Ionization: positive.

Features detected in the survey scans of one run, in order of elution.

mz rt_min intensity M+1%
703.820 17.71 2.5e1 -
631.544 17.72 5.4e1 -
649.575 17.72 5.1e1 -
628.531 17.72 4.4e1 -
554.524 17.72 4.3e1 -
909.701 17.72 3.1e1 -
587.470 17.72 3.1e1 -
595.541 17.72 5.1e1 -
603.509 17.72 4.7e1 -
700.613 17.72 4.6e1 -
560.469 17.72 4.5e1 -
641.535 17.72 4.4e1 -
622.380 17.72 2.9e1 -
535.462 17.72 2.7e1 -
680.619 17.73 5.6e1 -
549.474 17.73 3.8e1 -
615.515 17.73 3.7e1 -
586.488 17.73 3.6e1 -
740.609 17.73 3.2e1 -
546.453 17.73 3.1e1 -
597.568 17.73 3.0e1 -
1249.601 17.73 2.3e1 -
657.556 17.74 3.6e1 -
546.464 17.74 2.8e1 -
561.470 17.74 2.7e1 -
681.528 17.74 2.5e1 -
712.603 17.74 1.8e1 -
635.569 17.75 5.5e1 -
575.469 17.75 4.1e1 -
698.594 17.75 3.3e1 -
703.626 17.75 2.7e1 -
568.533 17.76 5.7e1 -
607.548 17.76 5.6e1 -
741.814 17.76 5.0e1 -
619.530 17.76 4.8e1 -
581.529 17.76 4.5e1 -
708.628 17.76 4.5e1 -
714.623 17.76 3.8e1 -
537.474 17.76 2.4e1 -
145.983 17.76 1.9e1 -
647.572 17.77 5.7e1 -
672.578 17.77 5.4e1 -
643.527 17.77 4.8e1 -
656.560 17.77 4.2e1 -
600.499 17.77 3.9e1 -
559.451 17.77 3.2e1 -
1346.577 17.77 1.9e1 -
197.967 17.77 1.9e1 -
633.553 17.78 4.7e1 -
548.474 17.78 4.5e1 -
750.673 17.78 2.9e1 -
617.522 17.78 5.1e1 -
540.501 17.78 4.8e1 -
508.445 17.78 3.0e1 -
583.554 17.78 2.9e1 -
601.498 17.79 3.8e1 -
584.554 17.79 3.4e1 -
744.579 17.79 1.8e1 -
273.155 17.80 4.3e1 -
534.449 17.80 3.7e1 -
244.877 17.83 5.5e1 -
101.511 17.83 3.8e1 -
516.716 17.83 3.0e1 -
101.013 17.83 2.5e1 -
240.884 17.83 4.5e1 -
325.805 17.83 2.4e1 -
139.468 17.84 1.9e1 -
342.792 17.85 3.6e1 -
158.000 17.85 2.2e1 -
125.968 17.86 3.3e1 -
127.971 17.86 2.1e1 -
163.993 17.86 1.9e1 -
613.552 17.88 1.8e1 -
312.797 17.89 5.0e1 -
131.932 17.89 4.8e1 -
429.706 17.89 3.9e1 -
370.807 17.89 3.7e1 -
527.641 17.89 1.7e1 -
665.520 17.89 1.1e1 -
425.734 17.89 4.4e1 -
212.875 17.89 3.5e1 -
255.907 17.89 2.3e1 -
293.847 17.89 2.2e1 -
133.928 17.89 1.8e1 -
368.816 17.89 1.2e1 -
735.462 17.89 8.1e0 -
295.854 17.90 1.3e1 -
184.975 17.91 3.4e1 -
259.876 17.92 3.6e1 -
275.882 17.93 4.8e1 -
145.932 17.93 3.9e1 -
256.894 17.93 2.7e1 -
149.953 17.94 5.0e1 -
408.769 17.94 3.5e1 -
262.855 17.94 3.5e1 -
131.972 17.94 2.1e1 -
111.525 17.94 1.7e1 -
109.022 17.94 1.6e1 -
129.952 17.94 1.4e1 -
102.015 17.94 8.1e0 -
516.693 17.94 8.1e0 -
572.617 17.95 1.4e1 -
146.973 17.96 1.9e1 -
363.772 17.96 1.8e1 -
148.471 17.96 1.2e1 -
159.967 17.97 5.4e1 -
414.726 17.97 4.3e1 -
455.730 17.97 2.3e1 -
191.927 17.97 1.7e1 -
309.833 17.98 4.1e1 -
144.988 17.98 2.3e1 -
134.480 17.98 1.9e1 -
412.736 17.98 1.5e1 -
117.969 17.98 1.3e1 -
236.941 17.99 3.4e1 -
185.912 18.00 2.5e1 -
263.853 18.00 2.4e1 -
416.724 18.00 1.3e1 -
246.401 18.00 1.2e1 -
129.961 18.00 1.1e1 -
472.733 18.00 1.0e1 -
110.523 18.00 2.9e1 -
405.780 18.00 1.7e1 -
351.852 18.00 1.3e1 -
144.934 18.00 1.1e1 -
293.833 18.01 3.3e1 -
408.762 18.01 2.5e1 -
109.025 18.01 1.6e1 -
194.918 18.01 1.6e1 -
127.458 18.01 1.4e1 -
195.922 18.01 1.2e1 -
112.019 18.02 3.5e1 -
153.005 18.02 1.5e1 -
151.950 18.02 1.3e1 -
261.893 18.02 8.1e0 -
249.379 18.03 2.0e1 -
532.638 18.03 7.8e0 -
683.517 18.04 1.3e1 -
185.960 18.05 4.2e1 -
133.973 18.05 2.6e1 -
126.967 18.05 2.3e1 -
350.846 18.05 2.3e1 -
327.834 18.05 1.3e1 -
533.716 18.05 1.2e1 -
142.965 18.05 5.3e1 -
122.971 18.05 9.3e0 -
443.738 18.05 9.1e0 -
295.832 18.05 8.1e0 -
147.969 18.06 5.5e1 -
310.833 18.06 5.1e1 -
305.857 18.06 5.0e1 -
136.464 18.06 1.5e1 -
132.973 18.06 1.2e1 -
414.722 18.07 5.0e1 39
338.832 18.07 4.5e1 -
334.857 18.08 5.5e1 -
185.955 18.08 3.0e1 -
149.953 18.08 2.4e1 -
230.880 18.08 1.4e1 -
507.668 18.08 9.1e0 -
303.865 18.09 2.5e1 -
322.339 18.09 7.9e0 -
115.967 18.10 3.7e1 -
156.963 18.10 2.2e1 -
140.997 18.10 1.1e1 -
104.960 18.10 9.4e0 -
288.884 18.10 9.7e0 -
140.961 18.11 1.5e1 -
262.855 18.11 1.3e1 -
185.919 18.12 1.6e1 -
527.682 18.12 8.7e0 -
334.856 18.13 5.6e1 -
165.446 18.13 4.5e1 -
110.973 18.13 5.5e0 -
223.908 18.14 1.9e1 -
144.936 18.15 2.3e1 -
398.734 18.16 1.2e1 -
363.775 18.16 3.0e1 -
396.758 18.16 6.1e0 -
111.523 18.16 5.1e0 -
195.916 18.17 1.2e1 -
151.949 18.18 1.0e1 -
145.935 18.19 3.8e1 -
247.859 18.19 1.8e1 -
134.478 18.19 1.0e1 -
276.888 18.20 2.5e1 -
420.756 18.20 1.1e1 -
261.854 18.20 1.1e1 -
223.899 18.21 1.1e1 -
101.967 18.21 8.8e0 -
386.809 18.21 1.5e1 -
155.981 18.21 1.1e1 -
138.993 18.21 8.6e0 -
163.939 18.21 6.1e0 -
414.728 18.22 3.2e1 -
140.998 18.22 1.5e1 -
100.509 18.22 1.5e1 -
108.965 18.22 1.4e1 -
185.911 18.22 1.2e1 -
110.527 18.22 1.1e1 -
